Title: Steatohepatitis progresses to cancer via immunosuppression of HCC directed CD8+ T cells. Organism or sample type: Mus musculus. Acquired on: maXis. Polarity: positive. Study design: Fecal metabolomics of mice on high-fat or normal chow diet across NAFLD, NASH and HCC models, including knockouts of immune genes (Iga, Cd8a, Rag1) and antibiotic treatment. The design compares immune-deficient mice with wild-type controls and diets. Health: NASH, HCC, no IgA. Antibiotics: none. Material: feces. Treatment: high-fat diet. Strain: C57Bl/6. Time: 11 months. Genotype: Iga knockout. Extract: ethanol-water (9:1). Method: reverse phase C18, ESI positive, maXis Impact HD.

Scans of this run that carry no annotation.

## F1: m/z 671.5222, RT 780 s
dominant (over 25%)	671.5201 669.5015
intermediate (5 to 25%)	669.4211 615.4857 364.2608 277.2096
minor (up to 5%)	669.0498 668.6046 668.4954 651.5414 625.5330 600.4785 569.4231 514.4051 479.2816 365.2595 347.3098 346.2466 330.2457 328.6708 319.2188 313.2811 300.2925 295.1476 293.2194 282.2774 266.2791 263.1635 248.0431 237.2555 207.1381 164.1149 153.0905 147.1169 123.1175 93.0650

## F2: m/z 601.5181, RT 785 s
dominant (over 25%)	601.5230
intermediate (5 to 25%)	599.5536 599.4586 598.5360 598.4643 436.4617 307.2606 265.2512 263.2335 135.1173 121.0988 95.0817
minor (up to 5%)	587.4980 585.4863 503.3886 492.4021 491.4430 463.3782 361.3583 308.2628 293.1411 289.2567 289.1793 283.2816 243.1362 191.1454 187.1474 147.1094 139.1128 134.1010 113.0957 109.1021 105.0677 83.0786 81.0652 79.0478

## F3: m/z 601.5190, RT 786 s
dominant (over 25%)	601.5193
intermediate (5 to 25%)	599.4595 598.5645 133.0998 83.0830
minor (up to 5%)	599.6002 598.6161 598.4589 587.5089 586.5074 585.4994 491.4205 433.1646 431.3857 429.3792 421.3534 417.3815 385.3499 331.3027 308.2554 307.2666 247.2495 241.1683 237.1185 221.9488 191.1759 163.1464 151.0771 149.1320 141.1297 135.1136 112.1255 111.1118 107.0839 105.0652 95.0839

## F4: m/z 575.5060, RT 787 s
dominant (over 25%)	575.5067
intermediate (5 to 25%)	573.4540 573.3988 572.5135 572.4343 264.2380 263.2317 108.0838 95.0836
minor (up to 5%)	573.7095 573.5130 554.4905 532.4446 529.4102 459.4364 447.2914 411.3082 397.2737 387.3898 373.2988 368.3676 297.2475 291.2279 272.1935 264.2680 261.2269 175.1523 169.1234 163.1451 163.0873 161.1274 125.0955 123.1147 117.0688 115.0764 109.1017

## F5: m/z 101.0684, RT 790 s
dominant (over 25%)	101.0677
intermediate (5 to 25%)	101.5005 100.0857
minor (up to 5%)	101.0140

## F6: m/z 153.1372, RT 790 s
dominant (over 25%)	153.1365
intermediate (5 to 25%)	94.0610

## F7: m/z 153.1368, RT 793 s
dominant (over 25%)	153.1380
intermediate (5 to 25%)	125.0852 98.0578 83.0561
minor (up to 5%)	110.0617

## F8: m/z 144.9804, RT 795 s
dominant (over 25%)	144.9799 121.9642
intermediate (5 to 25%)	131.9588 123.9624
minor (up to 5%)	133.9552

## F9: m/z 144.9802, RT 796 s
dominant (over 25%)	144.9793 131.9588 121.9642
intermediate (5 to 25%)	123.9618

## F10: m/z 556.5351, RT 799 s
dominant (over 25%)	556.5319 537.5098 536.5063 264.2711
intermediate (5 to 25%)	539.5270 538.5258 518.4909 328.2794 301.2188 300.2891 282.2772 265.2755 256.2601 253.2746 252.2734 135.1138 95.0835
minor (up to 5%)	552.9973 538.4481 520.5215 519.5116 515.2926 506.5060 468.3596 457.3968 318.3029 299.2870 291.2520 283.2721 277.2604 266.2639 252.2302 157.1921 155.1387 109.0767 85.0598

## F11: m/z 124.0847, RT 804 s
dominant (over 25%)	124.0849 123.9630
intermediate (5 to 25%)	124.0377
minor (up to 5%)	123.0902 123.0551

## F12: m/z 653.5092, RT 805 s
dominant (over 25%)	653.5107 651.4935 346.2493
intermediate (5 to 25%)	434.3511 352.3614 304.3036 251.2035 247.1661 247.0626 139.1084
minor (up to 5%)	651.9730 650.4986 636.5298 633.5442 617.5568 616.0021 615.5396 558.5018 527.4783 505.4918 384.3336 351.2492 347.2475 282.1773 275.1661 265.0517 249.1532 196.0605 195.1301 181.1033 172.0100 163.1082 159.0770 140.8544 109.0995 101.0668

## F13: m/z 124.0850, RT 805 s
dominant (over 25%)	124.0850
minor (up to 5%)	83.0552 80.0465

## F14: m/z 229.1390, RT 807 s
dominant (over 25%)	229.1398
intermediate (5 to 25%)	211.1256 189.1118 189.0871 187.0870 173.0856 163.9586 153.9174 147.0905 141.9830 129.9668

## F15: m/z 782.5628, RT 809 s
dominant (over 25%)	782.5692 184.0745
intermediate (5 to 25%)	780.5889 779.5836 724.4977 723.4949 599.4870 577.5160 480.2808 146.9791
minor (up to 5%)	780.5439 779.5114 758.5334 725.5039 641.5856 639.5663 600.4927 499.2932 481.2909 462.2630 441.2366 439.0303 414.1629 392.2917 365.2323 355.2623 351.2242 337.2592 331.2157 185.1307 185.0855 183.1292 167.1465 135.1121 126.0185 86.0938

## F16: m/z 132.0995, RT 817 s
dominant (over 25%)	132.0976 121.9626
intermediate (5 to 25%)	87.0964 86.0909
minor (up to 5%)	120.0222

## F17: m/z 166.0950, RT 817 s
dominant (over 25%)	166.0962 124.0831
intermediate (5 to 25%)	126.0742 110.0196 81.0639 81.0438

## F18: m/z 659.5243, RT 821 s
dominant (over 25%)	657.5397 656.6201 656.5311 282.2781
intermediate (5 to 25%)	657.6277 656.4813 639.6064 638.6061 620.5941 300.2879 265.2544 264.2683
minor (up to 5%)	655.5414 641.7269 640.7267 621.4236 593.4290 588.5488 542.4928 484.6664 356.3476 355.3369 303.2226 287.6841 283.2825 252.2697 214.1164 197.1503 189.0484 179.1811 117.0879 107.0831

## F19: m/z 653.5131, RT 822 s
dominant (over 25%)	653.5114 651.4977
intermediate (5 to 25%)	344.2348 282.2773
minor (up to 5%)	650.5882 639.6173 638.5992 637.5239 628.7679 617.5536 558.9748 346.2504 345.2323 307.2577 264.2737 254.2795 252.2628

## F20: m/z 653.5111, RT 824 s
dominant (over 25%)	653.5080 651.4952
intermediate (5 to 25%)	651.4340 638.6016 346.2481 282.2764 275.1629 264.2659
minor (up to 5%)	633.5417 628.7756 620.5904 610.4254 609.4197 602.5547 551.8538 523.4031 413.2209 372.2663 356.3568 348.2620 347.2519 344.2349 318.2943 313.2701 293.2386 287.1617 270.2950 265.2483 263.1189 260.2112 259.1953 242.7933 215.1373 194.1270 191.0021 190.1368

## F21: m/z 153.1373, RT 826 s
dominant (over 25%)	153.1378
intermediate (5 to 25%)	125.1057

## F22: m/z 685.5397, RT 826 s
dominant (over 25%)	685.5381
intermediate (5 to 25%)	683.6326 683.5571 683.5234 682.6375 682.5493 665.6216 664.6255 649.6209 646.6165 300.2909 283.2812 282.2756 265.2548 264.2718 101.0682
minor (up to 5%)	666.6221 664.5126 653.5044 647.6172 630.6008 584.6052 485.4043 447.3022 404.7194 378.3831 373.3243 322.3160 287.2372 281.2646 263.1656 239.1445 211.2102 194.9642 191.1447 125.1273

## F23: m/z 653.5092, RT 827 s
dominant (over 25%)	653.5137
intermediate (5 to 25%)	651.5023 638.6092 346.2541
minor (up to 5%)	651.9517 650.5684 650.4271 649.7870 639.6089 621.6085 610.4159 533.4322 347.2542 346.2255 344.2335 330.2495 307.2655 300.2946 291.1948 289.1784 283.2801 282.2786 281.8530 277.1642 275.1961 270.2794 264.2631 261.2224 250.2624 248.1781 247.2543 247.1642 233.1504 180.1105 179.1064 148.8635

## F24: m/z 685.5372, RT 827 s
dominant (over 25%)	685.5405 682.6340
intermediate (5 to 25%)	683.6393 683.5610 683.5249 664.6278 300.2900 282.2790 264.2626 101.0684
minor (up to 5%)	683.4260 682.9573 682.5615 665.6242 652.7696 648.6231 647.6219 646.6047 644.4375 568.6214 525.3579 523.4624 499.3919 445.3618 406.3754 406.3149 403.2906 319.3047 318.2950 252.2688 248.2459 223.1273 222.2145 106.0624 83.0818 76.0194

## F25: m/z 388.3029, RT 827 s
dominant (over 25%)	388.3018
minor (up to 5%)	386.2892 369.4550 330.3238 313.1222 191.0368 176.0533 163.0494 144.0700 123.0263

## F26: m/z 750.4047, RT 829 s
dominant (over 25%)	711.3772 710.3834 709.3795
intermediate (5 to 25%)	712.3810 693.3496
minor (up to 5%)	750.4059 696.3511 695.3494 219.0928 184.0758

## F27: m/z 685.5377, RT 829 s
dominant (over 25%)	685.5349 682.6328
intermediate (5 to 25%)	683.6294 683.5471 683.4816 682.5469 665.6353 664.6222 300.2895 282.2765 264.2694
minor (up to 5%)	682.4066 671.5423 666.5948 653.5011 647.3767 619.5146 586.4446 546.4207 504.3409 445.3631 405.2839 399.3020 396.3750 383.1974 318.2946 301.3075 266.2725 265.2468 247.2471 217.0393 213.1620 132.0812 124.1221 101.0567 93.0686

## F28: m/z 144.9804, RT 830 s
dominant (over 25%)	144.9801 121.9638
intermediate (5 to 25%)	131.9595 123.9628

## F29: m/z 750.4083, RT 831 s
dominant (over 25%)	711.3785 710.3834 709.3801
intermediate (5 to 25%)	712.3785 693.3472
minor (up to 5%)	750.3973 709.2849 695.3469 694.3575

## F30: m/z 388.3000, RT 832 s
dominant (over 25%)	388.3012
intermediate (5 to 25%)	281.3122 247.0362 181.0513 176.0524 163.0417
minor (up to 5%)	342.1927 331.2164 150.0241 146.0954

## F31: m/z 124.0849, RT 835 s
dominant (over 25%)	124.0847
minor (up to 5%)	107.0559 83.0581

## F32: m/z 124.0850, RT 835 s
dominant (over 25%)	124.0851
minor (up to 5%)	115.9476 107.0471 83.0570 75.1079

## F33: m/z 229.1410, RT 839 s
dominant (over 25%)	229.1439
intermediate (5 to 25%)	212.1176 204.9889 201.1167 163.9642 148.0752 131.0571 118.9669 114.9512
minor (up to 5%)	129.9669

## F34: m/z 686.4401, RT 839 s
dominant (over 25%)	686.4370 683.5579
intermediate (5 to 25%)	684.6290 684.5726 684.5378 683.6236 683.4382 664.6345 301.2925 282.2768 265.2753 263.1535
minor (up to 5%)	682.7962 667.4558 665.6688 664.9353 648.6249 628.0501 589.6734 586.5859 583.3984 485.4041 417.2086 382.3739 356.3480 347.2562 271.8286 263.1081 167.1457 157.1150 93.0667

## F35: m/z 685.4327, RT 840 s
dominant (over 25%)	685.4339
intermediate (5 to 25%)	683.5533 682.6334
minor (up to 5%)	683.6470 682.8541 682.5918 682.5490 682.5161 682.4803 682.1270 665.5893 665.4825 664.6291 663.6719 650.4219 648.6508 646.6083 645.4402 495.2691 450.1847 393.0815 383.1418 298.2804 293.1271 283.2825 282.2771 264.2669 233.1208 223.0925

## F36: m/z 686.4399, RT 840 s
dominant (over 25%)	686.4395
intermediate (5 to 25%)	684.6407 684.5319 683.5208
minor (up to 5%)	684.7631 684.6052 684.5596 684.4651 683.6296 683.4564 682.8020 675.9846 666.6213 665.6483 664.5946 646.6080 632.4641 406.3315 378.4078 372.1903 305.8687 300.2922 289.1344 284.2881 282.3061 282.2759 264.2645 263.1611 223.1323 184.0720 101.0744 95.0830 90.9734

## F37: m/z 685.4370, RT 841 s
dominant (over 25%)	685.4360
intermediate (5 to 25%)	683.5540 683.5114
minor (up to 5%)	683.7984 683.6466 683.4609 683.4053 682.7585 682.6319 682.5816 681.5428 673.8106 667.1219 665.6158 665.4564 664.6199 638.3638 625.9698 618.5621 587.4725 552.3162 507.2302 498.2919 497.2772 384.2203 347.2556 325.2143 309.2903 291.1724 255.0999 237.1440 161.1290

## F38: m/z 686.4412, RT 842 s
dominant (over 25%)	686.4411
intermediate (5 to 25%)	684.5644 683.6280 683.5551 263.1649
minor (up to 5%)	684.6551 682.6486 681.5743 664.6565 613.5129 597.5474 591.4933 585.3573 570.3959 549.3416 529.8793 516.3397 503.8750 409.2568 372.2772 364.3645 307.2909 266.2528 244.1616 239.2356 191.0325 184.0734 179.1365 128.9554 123.1142 81.0667

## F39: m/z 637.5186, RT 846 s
dominant (over 25%)	637.5197 634.4459
intermediate (5 to 25%)	635.5156 635.4534 330.2565
minor (up to 5%)	634.6681 632.9224 623.1844 621.5445 620.5907 604.3939 529.5212 447.3221 441.3077 430.7716 351.2258 335.2999 331.2606 330.2307 325.2221 299.2162 293.2492 291.2125 286.8596 273.1855 269.2439 235.1606 233.1735 198.9982 177.1175 175.1294 145.1007 137.1310 133.0974 106.0625 100.0810

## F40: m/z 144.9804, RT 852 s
dominant (over 25%)	144.9799 121.9639
intermediate (5 to 25%)	131.9589 123.9612
minor (up to 5%)	133.9568
